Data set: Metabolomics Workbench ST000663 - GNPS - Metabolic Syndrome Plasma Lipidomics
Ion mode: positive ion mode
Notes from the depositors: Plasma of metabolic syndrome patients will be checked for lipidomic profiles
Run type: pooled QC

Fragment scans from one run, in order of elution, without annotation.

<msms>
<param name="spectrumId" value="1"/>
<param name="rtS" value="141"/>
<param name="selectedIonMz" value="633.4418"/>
<mz>59.064 103.085 184.070 299.136 450.330 453.183 471.200 510.031 513.255 520.110 529.330 538.074 573.348 615.417 616.153 616.525 633.445</mz>
<abundance>8 16 69 45 56 152 106 47 12 36 12 168 25 143 39 100 1000</abundance>
</msms>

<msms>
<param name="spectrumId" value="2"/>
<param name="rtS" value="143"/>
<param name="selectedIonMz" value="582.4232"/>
<mz>104.107 184.074 506.361 524.369 582.423</mz>
<abundance>27 104 52 1000 115</abundance>
</msms>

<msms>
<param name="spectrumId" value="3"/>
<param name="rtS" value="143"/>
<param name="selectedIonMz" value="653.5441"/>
<mz>59.062 135.063 184.073 185.077 197.076 198.080 326.971 385.951 388.978 389.983 462.996 479.042 539.063 540.066 563.319 618.131 636.304 653.548</mz>
<abundance>165 31 45 31 46 27 37 28 25 39 39 30 33 332 34 30 65 1000</abundance>
</msms>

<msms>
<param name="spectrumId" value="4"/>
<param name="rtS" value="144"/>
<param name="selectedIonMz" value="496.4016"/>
<mz>86.100 89.063 104.108 104.122 125.004 133.086 161.133 177.111 184.072 197.151 215.169 283.171 283.189 313.280 341.307 461.137 478.388 479.395</mz>
<abundance>135 43 260 35 123 132 87 91 1000 144 50 173 163 101 63 172 100 113</abundance>
</msms>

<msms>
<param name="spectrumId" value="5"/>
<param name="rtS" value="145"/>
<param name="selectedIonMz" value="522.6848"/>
<mz>104.107 125.002 132.137 166.060 184.071 406.366 486.403 487.117 487.396 504.338 504.364 505.415 506.375</mz>
<abundance>240 67 92 270 1000 161 308 88 132 269 45 179 45</abundance>
</msms>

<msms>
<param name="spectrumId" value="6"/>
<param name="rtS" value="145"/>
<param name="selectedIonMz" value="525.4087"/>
<mz>86.098 104.108 105.111 125.000 166.062 184.073 185.076 258.111 341.306 342.309 448.288 507.364 523.693</mz>
<abundance>48 265 79 72 22 1000 371 35 23 95 35 664 55</abundance>
</msms>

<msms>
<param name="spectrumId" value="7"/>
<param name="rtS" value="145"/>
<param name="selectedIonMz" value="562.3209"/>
<mz>104.109 133.062 147.049 328.933 388.984 390.963 406.994 425.011 449.022 451.000 467.025 469.006 485.035 503.261 527.056 527.072 545.287 562.325</mz>
<abundance>36 37 29 25 322 89 114 28 24 518 150 87 44 178 21 29 27 1000</abundance>
</msms>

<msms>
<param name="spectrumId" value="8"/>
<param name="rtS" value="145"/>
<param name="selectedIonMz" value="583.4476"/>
<mz>104.107 184.073 185.078 442.266 507.358 507.383 524.369 525.375</mz>
<abundance>24 127 26 35 47 24 160 1000</abundance>
</msms>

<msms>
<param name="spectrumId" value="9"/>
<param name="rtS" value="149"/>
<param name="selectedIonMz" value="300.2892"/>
<mz>81.069 89.062 114.959 130.938 133.090 171.027 177.114 186.997 265.250 265.264 283.181 283.242 300.293</mz>
<abundance>27 43 16 143 35 30 121 52 25 25 134 64 1000</abundance>
</msms>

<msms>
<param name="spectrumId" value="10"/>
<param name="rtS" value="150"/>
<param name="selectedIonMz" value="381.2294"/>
<mz>321.210 339.221 381.232</mz>
<abundance>1000 366 112</abundance>
</msms>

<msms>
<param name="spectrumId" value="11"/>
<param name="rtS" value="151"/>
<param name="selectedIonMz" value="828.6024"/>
<mz>104.109 184.071 487.277 546.352 828.594</mz>
<abundance>21 25 55 1000 227</abundance>
</msms>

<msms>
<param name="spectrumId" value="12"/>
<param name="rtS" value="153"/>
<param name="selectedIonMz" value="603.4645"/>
<mz>321.211 323.278 339.221 395.178 455.197 490.059 586.225 603.468</mz>
<abundance>973 31 377 39 47 32 26 1000</abundance>
</msms>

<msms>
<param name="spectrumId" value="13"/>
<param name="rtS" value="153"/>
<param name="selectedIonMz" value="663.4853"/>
<mz>184.072 321.210 339.220 381.233 603.466</mz>
<abundance>47 914 318 85 1000</abundance>
</msms>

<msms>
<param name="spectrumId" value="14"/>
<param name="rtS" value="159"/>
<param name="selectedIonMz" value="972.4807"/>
<mz>525.180 581.242 637.303 654.331 972.480</mz>
<abundance>22 167 1000 368 204</abundance>
</msms>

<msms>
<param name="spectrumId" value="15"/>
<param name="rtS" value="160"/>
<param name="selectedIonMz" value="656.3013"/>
<mz>526.183 527.186 582.247 583.250 638.309 639.312</mz>
<abundance>46 85 138 354 133 1000</abundance>
</msms>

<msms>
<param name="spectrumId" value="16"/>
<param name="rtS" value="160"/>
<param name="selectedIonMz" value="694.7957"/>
<mz>184.072 355.220 579.530 581.218 581.255 583.242 633.441 634.442 634.465 635.451 637.307 652.444 656.277 658.274 659.439 665.272 676.449 686.290</mz>
<abundance>126 123 1000 146 456 90 47 399 292 70 890 71 284 95 72 72 169 456</abundance>
</msms>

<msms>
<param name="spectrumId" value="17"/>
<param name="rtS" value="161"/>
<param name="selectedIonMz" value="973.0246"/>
<mz>525.180 581.243 582.247 637.305 638.310 654.332 655.336</mz>
<abundance>30 192 80 1000 617 384 208</abundance>
</msms>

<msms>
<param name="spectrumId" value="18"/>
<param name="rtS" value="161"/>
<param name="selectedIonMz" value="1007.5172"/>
<mz>88.112 581.245 637.306 638.308 654.331 724.409 947.517 1007.523</mz>
<abundance>51 108 1000 32 260 887 106 217</abundance>
</msms>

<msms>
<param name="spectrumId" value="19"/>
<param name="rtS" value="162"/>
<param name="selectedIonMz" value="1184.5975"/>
<mz>119.085 307.118 397.202 411.181 531.274 548.301 637.305 654.335 1184.599</mz>
<abundance>26 21 48 37 1000 143 61 21 505</abundance>
</msms>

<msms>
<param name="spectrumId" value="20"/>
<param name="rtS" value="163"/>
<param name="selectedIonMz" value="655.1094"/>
<mz>337.024 393.086 469.117 525.180 526.183 581.243 582.247 637.305 638.309</mz>
<abundance>57 53 29 144 84 472 360 867 1000</abundance>
</msms>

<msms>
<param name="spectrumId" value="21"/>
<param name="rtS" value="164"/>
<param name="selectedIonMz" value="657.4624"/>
<mz>527.185 528.188 581.242 582.246 583.249 584.250 637.305 638.306 639.311 640.314</mz>
<abundance>39 56 20 25 103 327 45 46 57 1000</abundance>
</msms>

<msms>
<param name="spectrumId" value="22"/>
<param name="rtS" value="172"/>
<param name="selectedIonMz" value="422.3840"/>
<mz>71.090 89.062 133.088 151.096 169.194 257.244 319.282 387.276 387.345 405.361 422.382</mz>
<abundance>27 88 43 294 42 51 1000 63 84 434 340</abundance>
</msms>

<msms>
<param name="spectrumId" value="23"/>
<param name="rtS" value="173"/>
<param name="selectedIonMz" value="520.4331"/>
<mz>89.061 95.081 104.107 133.087 177.110 189.133 223.166 223.172 239.166 240.172 279.237 281.043 467.399 485.200 485.391 503.284 503.312 503.412</mz>
<abundance>154 64 44 63 112 130 130 65 50 67 218 255 141 192 263 244 146 1000</abundance>
</msms>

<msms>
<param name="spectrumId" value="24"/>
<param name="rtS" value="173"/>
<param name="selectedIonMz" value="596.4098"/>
<mz>137.060 403.362 415.035 468.349 483.090 487.111 525.448 525.467 543.351 543.476 560.470 561.125 561.154 561.484 561.506 579.376 579.504 596.404</mz>
<abundance>412 1000 208 110 523 263 175 117 119 453 121 463 403 863 483 164 266 665</abundance>
</msms>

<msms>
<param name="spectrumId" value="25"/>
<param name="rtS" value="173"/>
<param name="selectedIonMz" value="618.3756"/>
<mz>59.063 88.112 88.126 203.173 281.055 303.147 337.232 343.011 531.266 618.368</mz>
<abundance>16 456 72 29 69 18 169 114 224 1000</abundance>
</msms>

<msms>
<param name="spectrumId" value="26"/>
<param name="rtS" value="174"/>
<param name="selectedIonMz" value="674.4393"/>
<mz>184.072 355.057 400.991 415.033 533.369 534.984 552.226 579.073 614.401 614.421 636.445 636.465 639.147 639.179 639.452 657.305 672.249 674.438</mz>
<abundance>268 67 50 29 20 30 45 36 39 43 22 54 70 32 16 16 33 1000</abundance>
</msms>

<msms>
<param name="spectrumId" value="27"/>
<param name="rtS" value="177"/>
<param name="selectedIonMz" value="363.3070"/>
<mz>214.993 216.984 242.984 259.029 286.240 346.054 363.309</mz>
<abundance>37 12 104 40 14 62 1000</abundance>
</msms>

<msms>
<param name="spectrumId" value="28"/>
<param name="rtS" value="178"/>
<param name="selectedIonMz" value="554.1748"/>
<mz>73.049 207.032 223.063 225.042 266.999 268.979 281.051 285.010 297.082 299.061 341.018 355.070 371.101 429.088 445.120 519.139 537.149 554.175</mz>
<abundance>38 104 353 49 200 36 281 64 69 60 43 869 1000 24 28 53 97 219</abundance>
</msms>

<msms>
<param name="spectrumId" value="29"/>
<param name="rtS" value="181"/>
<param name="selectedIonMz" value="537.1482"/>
<mz>73.047 149.047 207.034 211.016 223.061 225.050 229.031 266.997 281.050 282.050 285.011 297.071 299.061 341.023 355.068 371.101 373.081 445.124</mz>
<abundance>46 44 85 29 207 43 26 237 274 29 122 25 61 58 975 1000 33 30</abundance>
</msms>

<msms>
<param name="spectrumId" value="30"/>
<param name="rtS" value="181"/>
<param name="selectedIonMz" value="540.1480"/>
<mz>223.065 267.000 281.050 283.027 326.969 357.057 358.070 372.108 373.108 374.100 400.987 415.038 489.051 505.085 505.421 522.122 523.096 523.443</mz>
<abundance>255 254 527 175 281 378 331 229 315 404 730 212 408 1000 200 136 305 187</abundance>
</msms>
